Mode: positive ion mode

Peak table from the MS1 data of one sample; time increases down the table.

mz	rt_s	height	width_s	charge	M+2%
139.962	227	6.1e0	5	-	-
561.123	227	8.1e0	3	-	-
1795.355	228	4.6e1	2	-	-
1744.455	228	2.8e1	2	-	-
924.618	228	2.1e1	4	-	-
1195.323	228	7.1e0	2	-	-
318.039	228	2.1e1	4	-	-
1797.347	228	1.5e1	4	-	-
1184.270	228	1.4e1	3	-	-
652.089	228	9.1e0	5	-	-
629.126	229	1.6e1	4	-	-
406.171	229	2.7e1	7	-	-
388.271	230	3.0e1	3	-	-
728.206	230	1.9e1	4	-	-
142.965	230	1.3e1	4	-	-
115.965	230	1.1e1	4	-	-
117.940	230	7.1e0	4	-	-
201.014	231	2.3e1	4	-	-
635.543	231	9.1e0	4	-	-
155.007	232	3.0e1	5	-	-
596.189	232	9.6e0	3	-	-
341.146	233	3.6e1	3	-	-
143.964	233	8.1e0	7	-	-
618.068	233	3.4e1	4	-	-
1764.408	233	8.1e0	2	-	-
182.986	234	1.3e1	5	-	-
184.990	235	7.1e0	5	-	-
1221.312	235	4.5e1	3	-	-
112.021	235	1.1e1	3	-	-
705.091	235	9.1e0	4	-	-
169.988	236	1.4e1	4	-	-
516.145	236	2.9e1	3	-	-
112.976	236	6.1e0	4	-	-
155.003	237	3.4e1	16	-	-
787.201	237	1.8e1	4	-	-
159.970	237	5.4e0	5	-	-
757.222	237	2.5e1	4	-	-
171.988	238	1.1e1	4	-	-
185.985	239	1.9e1	7	-	-
110.024	239	1.3e1	7	-	-
102.094	240	3.0e1	2	-	-
407.206	240	6.1e0	3	-	-
128.956	240	3.6e1	18	-	-
139.962	240	8.7e0	4	-	-
411.198	241	1.0e1	4	-	-
111.989	242	1.4e1	4	-	-
100.511	242	9.1e0	4	-	-
432.283	243	3.2e1	3	-	-
659.090	243	2.6e1	4	-	-
331.555	243	1.7e1	3	-	-
567.349	244	4.4e1	4	-	-
603.108	244	2.7e1	4	-	-
478.568	245	2.3e1	3	-	-
753.149	245	8.1e0	3	-	-
1520.290	245	1.5e1	4	-	-
596.151	246	1.1e1	4	-	-
111.021	247	2.7e1	6	-	-
185.989	247	1.5e1	5	-	-
142.962	247	1.2e1	4	-	-
112.018	247	1.3e1	9	-	-
471.078	247	1.1e1	4	-	-
401.188	247	8.1e0	2	-	-
115.967	248	1.0e1	4	-	-
110.018	248	9.0e0	3	-	-
201.016	249	1.9e1	5	-	-
1748.355	249	9.1e0	3	-	-
591.606	250	3.0e1	3	-	-
331.557	250	2.2e1	4	-	-
569.952	250	1.7e1	5	-	-
279.531	250	8.1e0	4	-	-
593.129	250	3.4e1	4	-	-
619.573	250	1.7e1	2	-	-
445.114	250	1.6e1	3	-	-
1185.221	250	1.4e1	4	-	-
708.076	250	8.1e0	6	-	-
551.147	251	2.3e1	3	-	-
137.066	251	7.1e0	3	-	-
140.959	251	5.1e0	5	-	-
181.051	251	4.6e1	3	-	-
620.093	251	1.0e1	3	-	-
932.121	251	7.1e0	5	-	-
668.116	251	6.1e0	4	-	-
182.991	252	2.2e1	9	-	-
111.523	252	6.1e0	5	-	-
484.233	252	2.0e1	3	-	-
310.045	252	1.0e1	4	-	-
607.113	252	9.1e0	4	-	-
678.107	253	6.1e0	5	-	-
577.144	253	1.1e1	5	-	-
128.953	254	3.8e1	9	-	-
476.305	254	3.6e1	3	-	-
115.968	254	1.4e1	3	-	-
112.022	255	1.3e1	7	-	-
391.192	255	5.1e0	5	-	-
612.168	255	1.8e1	8	-	-
100.509	255	1.0e1	7	-	-
201.013	256	2.3e1	8	-	-
114.971	256	9.1e0	4	-	-
617.155	257	4.5e1	5	-	-
598.538	257	1.9e1	2	-	-
341.144	257	1.4e1	4	-	-
171.991	257	8.0e0	6	-	-
651.086	257	2.7e1	2	-	-
648.577	257	1.6e1	3	-	-
536.235	258	3.6e1	4	-	-
169.978	258	1.6e1	2	-	-
593.148	259	2.3e1	7	-	-
567.163	259	1.2e1	5	-	-
130.971	259	3.5e1	24	-	-
186.964	260	2.4e1	6	-	-
114.970	261	1.0e1	3	-	-
611.156	262	3.3e1	12	-	-
741.195	262	2.3e1	3	-	-
100.513	262	9.1e0	8	-	-
155.007	262	2.9e1	4	-	-
115.967	262	1.4e1	8	-	-
197.085	263	3.0e1	3	-	-
578.171	263	7.1e0	5	-	-
147.051	263	2.8e1	5	-	-
182.986	263	1.9e1	8	-	-
771.213	264	3.4e1	2	-	-
520.333	264	2.6e1	3	-	-
406.063	264	2.3e1	4	-	-
111.985	264	1.3e1	8	-	-
647.160	265	3.4e1	3	-	-
102.094	265	2.8e1	53	-	-
665.073	265	2.2e1	6	-	-
177.061	265	1.6e1	3	-	-
1466.276	265	1.3e1	2	-	-
141.089	265	8.1e0	4	-	-
577.154	265	2.7e1	6	-	-
651.615	266	1.7e1	2	-	-
112.018	267	1.6e1	9	-	-
611.169	268	3.1e1	4	-	-
193.093	268	5.1e0	3	-	-
143.965	268	1.0e1	9	-	-
579.177	269	4.1e1	8	-	-
186.963	269	2.9e1	5	-	-
110.022	269	1.3e1	3	-	-
484.244	269	1.1e1	4	-	-
737.069	270	3.7e1	4	-	-
186.958	270	2.8e1	8	-	-
736.744	271	2.4e1	4	-	-
158.007	271	1.6e1	3	-	-
358.310	271	1.0e1	4	-	-
182.985	272	2.0e1	7	-	-
114.976	272	1.1e1	7	-	-
100.510	272	1.0e1	7	-	-
183.985	272	6.1e0	4	-	-
110.017	272	1.1e1	3	-	-
577.154	273	3.1e1	5	-	-
637.179	273	1.1e1	3	-	-
156.969	273	7.1e0	7	-	-
112.022	274	1.6e1	8	-	-
142.966	274	1.5e1	4	-	-
111.520	274	5.1e0	4	-	-
496.223	274	2.5e1	4	1	-
128.956	275	4.3e1	27	-	-
107.070	276	7.1e0	6	-	-
581.163	277	2.4e1	5	-	-
169.984	277	1.1e1	6	-	-
611.164	277	2.5e1	7	-	-
155.006	278	3.0e1	5	-	-
107.076	278	1.2e1	5	-	-
671.163	278	5.1e0	5	-	-
128.953	278	3.9e1	5	-	-
591.190	278	9.1e0	6	-	-
153.014	278	6.1e0	7	-	-
543.186	279	4.4e1	2	-	-
521.203	279	4.1e1	3	-	-
182.991	279	2.2e1	5	-	-
111.522	279	6.9e0	4	-	-
186.957	280	2.0e1	3	-	-
165.057	281	3.6e1	3	-	-
155.001	281	3.6e1	3	-	-
111.981	281	1.6e1	5	-	-
540.233	281	4.4e1	4	-	-
332.166	281	2.4e1	3	-	-
110.019	282	1.5e1	8	-	-
831.244	284	2.4e1	3	-	-
316.047	284	1.2e1	5	-	-
549.173	284	8.1e0	4	-	-
145.932	284	7.1e0	7	-	-
102.014	284	5.1e0	8	-	-
112.016	285	2.0e1	4	-	-
186.964	285	3.5e1	5	-	-
149.954	285	7.1e0	4	-	-
100.509	286	1.2e1	11	-	-
549.173	287	8.1e0	4	-	-
699.391	287	5.1e0	4	-	-
498.265	288	3.3e1	3	-	-
499.261	288	1.4e1	3	-	-
155.001	288	3.9e1	8	-	-
115.965	289	1.3e1	6	-	-
225.084	289	8.4e0	3	-	-
334.986	290	1.7e1	2	-	-
430.077	290	8.1e0	4	-	-
429.067	290	1.8e1	2	-	-
679.103	291	2.4e1	2	-	-
624.291	291	1.9e1	4	-	-
1211.225	291	7.1e0	4	-	-
855.126	291	4.2e1	3	-	-
854.146	291	4.1e1	4	-	-
1595.333	291	2.8e1	3	-	-
1542.439	291	2.2e1	3	-	-
763.194	291	2.0e1	3	-	-
813.178	292	2.0e1	5	-	-
798.165	292	3.4e1	3	-	-
1566.341	292	1.5e1	3	-	-
648.074	293	2.6e1	3	-	-
596.165	294	1.8e1	9	-	-
158.006	294	1.0e1	3	-	-
186.968	294	2.3e1	5	-	-
709.112	294	1.0e1	2	-	-
465.131	295	1.1e1	4	-	-
301.081	295	3.9e1	4	-	-
596.295	295	1.2e1	6	-	-
596.287	296	1.6e1	4	-	-
145.933	296	1.2e1	7	-	-
207.068	296	4.5e1	4	-	-
467.043	297	7.1e0	4	-	-
155.002	298	4.3e1	5	-	-
579.170	298	2.6e1	5	-	-
177.061	298	1.2e1	2	-	-
110.021	298	1.0e1	5	-	-
467.043	299	7.1e0	4	-	-
224.064	299	5.1e0	3	-	-
130.969	300	3.4e1	10	-	-
100.512	300	1.3e1	11	-	-
438.102	301	2.9e1	2	-	-
624.277	301	1.4e1	8	-	-
510.229	301	2.9e1	3	-	-
649.261	301	1.9e1	4	-	-
115.969	301	1.6e1	4	-	-
114.967	301	6.3e0	7	-	-
570.315	302	1.2e1	2	-	-
650.251	302	1.2e1	3	-	-
110.020	303	2.0e1	10	-	-
185.986	303	2.0e1	3	-	-
112.963	303	1.0e1	4	-	-
111.521	303	9.1e0	7	-	-
111.990	304	1.7e1	6	-	-
158.007	304	1.1e1	5	-	-
130.968	306	3.4e1	7	-	-
169.982	306	1.9e1	3	-	-
186.962	307	3.0e1	12	-	-
139.995	307	1.0e1	6	-	-
182.197	307	5.1e0	4	-	-
551.181	308	1.8e1	3	-	-
126.961	308	5.1e0	8	-	-
117.958	308	8.1e0	5	-	-
149.956	309	1.1e1	6	-	-
130.972	309	3.9e1	19	-	-
114.976	309	8.1e0	5	-	-
112.018	310	2.7e1	16	-	-
799.173	310	4.1e1	4	-	-
111.987	310	2.1e1	5	-	-
241.888	310	9.1e0	5	-	-
601.184	311	1.5e1	3	-	-
102.094	312	2.8e1	12	-	-
169.975	312	1.4e1	3	-	-
201.012	312	3.2e1	7	-	-
520.196	312	2.5e1	4	-	-
155.005	313	3.1e1	6	-	-
112.961	314	8.3e0	6	-	-
145.971	314	6.1e0	4	-	-
105.038	314	2.3e1	3	-	-
463.128	314	1.0e1	4	-	-
717.242	314	8.1e0	3	-	-
115.970	315	2.0e1	13	-	-
401.167	315	1.7e1	4	-	-
100.509	315	1.2e1	6	-	-
111.518	315	6.8e0	2	-	-
891.181	315	3.5e1	3	-	-
142.967	315	1.0e1	3	-	-
128.957	316	3.6e1	6	-	-
110.022	316	2.0e1	12	-	-
953.156	316	6.1e0	5	-	-
547.050	316	6.1e0	5	-	-
550.253	316	6.1e0	3	-	-
163.038	317	1.2e1	3	-	-
629.105	317	1.2e1	4	-	-
579.191	317	9.1e0	4	-	-
137.985	317	5.1e0	5	-	-
633.089	317	3.7e1	5	-	-
830.186	317	3.6e1	6	-	-
1285.225	317	1.0e1	4	-	-
1037.159	317	7.1e0	3	-	-
590.077	318	2.5e1	4	-	-
1041.191	318	2.4e1	3	1	-
546.037	318	1.6e1	4	-	-
757.194	318	2.6e1	4	-	-
631.102	318	1.5e1	3	-	-
245.011	318	5.1e0	4	-	-
525.131	319	3.8e1	4	-	-
111.524	319	6.1e0	5	-	-
470.063	319	5.1e0	5	-	-
185.983	319	2.0e1	6	-	-
593.052	319	1.7e1	4	-	-
100.513	320	1.3e1	7	-	-
117.934	320	5.1e0	7	-	-
191.148	321	4.5e1	4	-	-
102.094	321	2.9e1	13	-	-
195.142	321	3.6e1	3	-	-
133.108	321	3.1e1	5	-	-
149.136	321	2.5e1	3	-	-
115.966	321	1.4e1	5	-	-
112.969	321	9.1e0	4	-	-
167.140	322	6.1e0	3	-	-
117.967	323	7.1e0	4	-	-
171.989	324	8.1e0	7	-	-
139.990	324	1.4e1	4	-	-
115.969	325	1.6e1	7	-	-
114.973	325	7.4e0	5	-	-
102.014	327	5.1e0	4	-	-
149.035	327	8.2e0	7	-	-
112.016	328	2.5e1	13	-	-
111.523	328	9.1e0	5	-	-
130.969	329	4.1e1	27	-	-
303.890	329	8.7e0	9	-	-
392.260	329	1.3e1	3	-	-
142.962	330	1.3e1	8	-	-
172.000	330	6.9e0	3	-	-
275.889	330	6.1e0	5	-	-
747.190	331	1.1e1	3	-	-
111.519	331	7.8e0	13	-	-
126.960	331	7.1e0	4	-	-
746.213	331	3.7e1	4	-	-
115.969	331	1.7e1	5	-	-
186.964	332	3.6e1	11	-	-
714.207	332	1.9e1	3	-	-
201.008	332	2.8e1	5	-	-
716.219	333	8.1e0	4	-	-
112.954	333	8.1e0	6	-	-
115.966	333	1.9e1	5	-	-
715.196	333	1.8e1	5	-	-
169.980	334	1.4e1	4	-	-
236.175	334	5.1e0	6	-	-
159.962	335	9.6e0	5	-	-
234.990	335	7.1e0	3	-	-
155.001	336	4.0e1	9	-	-
258.897	336	9.1e0	6	-	-
182.990	337	2.7e1	3	-	-
469.243	337	7.1e0	4	-	-
159.969	338	1.1e1	6	-	-
599.313	338	3.3e1	4	-	-
186.963	338	3.1e1	4	-	-
149.955	338	1.5e1	3	-	-
829.177	338	8.1e0	4	-	-
102.092	339	2.5e1	11	-	-
331.088	339	7.3e0	4	-	-
140.999	339	6.1e0	4	-	-
107.072	339	7.1e0	6	-	-
652.204	339	5.1e0	4	-	-
661.192	340	1.2e1	4	-	-
169.982	340	1.8e1	2	-	-
139.971	340	1.5e1	11	-	-
567.173	341	2.8e1	5	-	-
493.132	341	2.5e1	6	-	-
112.964	341	1.4e1	6	-	-
112.020	342	2.6e1	8	-	-
158.003	342	1.5e1	6	-	-
712.204	342	6.4e0	3	-	-
491.100	343	7.1e0	5	-	-
142.966	343	1.2e1	5	-	-
171.154	344	6.1e0	4	-	-
493.145	345	1.5e1	6	-	-
142.963	345	9.2e0	4	-	-
467.051	346	1.3e1	4	-	-
111.982	346	2.0e1	8	-	-
102.034	347	6.1e0	7	-	-
182.991	348	3.0e1	9	-	-
159.970	348	1.0e1	7	-	-
155.002	349	4.4e1	16	-	-
469.238	349	6.1e0	4	-	-
236.171	349	6.1e0	6	-	-
139.965	351	1.1e1	4	-	-
269.074	351	2.2e1	4	-	-
158.008	351	9.5e0	3	-	-
112.969	351	8.1e0	3	-	-
121.031	353	2.4e1	3	-	-
329.990	353	3.6e1	4	-	-
775.237	353	1.1e1	4	-	-
139.041	354	3.8e1	4	-	-
115.968	354	1.4e1	5	-	-
223.987	354	5.1e0	6	-	-
159.964	355	7.7e0	5	-	-
186.966	356	3.4e1	5	-	-
201.013	356	3.2e1	5	-	-
182.985	356	2.9e1	3	-	-
114.973	356	1.0e1	2	-	-
340.143	356	9.2e0	4	-	-
142.962	356	1.2e1	10	-	-
359.150	356	1.1e1	4	-	-
1548.466	356	5.1e0	3	-	-
185.990	357	1.6e1	8	-	-
112.018	357	2.9e1	10	-	-
112.963	357	1.4e1	3	-	-
100.017	357	5.1e0	3	-	-
128.953	358	4.4e1	14	-	-
